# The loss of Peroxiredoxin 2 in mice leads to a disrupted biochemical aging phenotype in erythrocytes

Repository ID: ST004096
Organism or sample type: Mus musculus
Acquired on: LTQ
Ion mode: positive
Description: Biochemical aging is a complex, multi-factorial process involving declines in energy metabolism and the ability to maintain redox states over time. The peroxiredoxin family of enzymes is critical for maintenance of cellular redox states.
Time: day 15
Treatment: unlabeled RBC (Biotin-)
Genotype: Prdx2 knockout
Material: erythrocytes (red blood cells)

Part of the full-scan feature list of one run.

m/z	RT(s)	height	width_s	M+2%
740.5	305	1.7e4	3	-
739.5	305	1.4e4	3	-
738.3	305	1.4e4	3	-
697.2	305	1.1e4	3	-
637.4	305	1.1e4	5	-
830.7	306	7.2e4	2	-
415.2	306	6.3e4	3	-
460.1	306	6.0e4	2	-
853.0	306	4.3e4	2	-
867.6	306	3.1e4	2	-
529.3	306	2.5e4	8	-
766.3	306	1.8e4	3	-
453.2	306	5.4e4	3	-
855.6	306	4.8e4	1	-
854.5	306	4.5e4	3	-
558.3	306	4.5e4	2	-
528.2	306	4.4e4	3	-
814.4	306	1.9e4	6	-
480.2	306	1.4e4	5	-
701.3	306	1.3e4	3	-
741.0	306	1.2e4	3	-
628.4	306	1.2e4	4	-
544.2	306	1.2e4	4	-
511.2	306	1.1e4	3	-
239.2	306	8.2e4	3	-
450.2	306	4.4e4	4	-
557.4	306	2.4e4	5	-
563.5	306	2.0e4	3	-
575.3	306	1.5e4	7	-
499.2	306	1.4e4	4	-
578.3	306	1.3e4	3	-
531.1	306	1.1e4	4	-
779.0	306	1.1e4	3	-
422.2	307	8.6e4	2	-
273.2	307	6.5e4	5	-
423.3	307	6.1e4	2	-
459.2	307	4.0e4	2	-
412.6	307	3.8e4	2	-
799.5	307	3.6e4	2	-
798.5	307	3.6e4	1	-
704.3	307	2.5e4	5	-
734.3	307	1.6e4	3	-
629.3	307	1.4e4	3	-
399.3	307	7.3e4	3	-
440.3	307	6.5e4	2	-
421.2	307	6.5e4	2	-
436.5	307	5.1e4	2	-
310.2	307	4.4e4	2	-
309.4	307	3.9e4	3	-
458.2	307	3.0e4	6	-
772.4	307	1.9e4	5	-
486.1	307	1.3e4	2	-
834.5	308	6.7e4	4	-
470.3	308	3.1e4	5	-
837.1	308	3.0e4	2	-
392.2	308	2.7e4	10	-
641.2	308	2.3e4	2	-
380.3	308	2.0e4	12	-
551.9	308	1.6e4	2	-
556.5	308	1.4e4	3	-
414.4	308	3.9e4	3	-
663.4	308	3.9e4	5	-
452.4	308	3.7e4	2	-
658.2	308	3.2e4	5	-
385.4	308	3.0e4	19	-
312.3	308	2.7e4	6	-
620.5	308	2.1e4	5	-
481.2	308	1.6e4	5	-
457.2	308	1.6e4	5	-
623.8	308	1.4e4	5	-
497.3	308	1.1e4	6	-
306.1	308	8.1e4	2	-
316.1	308	6.5e4	2	-
304.1	308	4.7e4	4	-
656.8	308	4.3e4	3	-
679.3	308	3.4e4	3	-
533.2	308	3.3e4	3	-
662.3	308	3.1e4	4	-
534.2	308	3.0e4	2	-
331.2	308	3.0e4	5	-
342.1	308	2.8e4	2	-
780.3	308	2.4e4	5	-
522.1	308	2.3e4	4	-
770.3	308	2.3e4	4	-
720.6	308	1.8e4	6	-
556.1	308	1.7e4	3	-
596.2	308	1.7e4	4	-
614.4	308	1.5e4	4	-
683.5	308	1.3e4	4	-
826.7	309	8.6e4	2	-
434.4	309	8.0e4	4	-
216.1	309	7.9e4	3	-
404.1	309	7.2e4	2	-
805.7	309	6.9e4	2	-
825.5	309	6.2e4	2	-
311.2	309	5.3e4	2	-
445.3	309	5.2e4	7	-
748.4	309	5.0e4	4	-
455.1	309	5.0e4	2	-
804.6	309	4.9e4	3	-
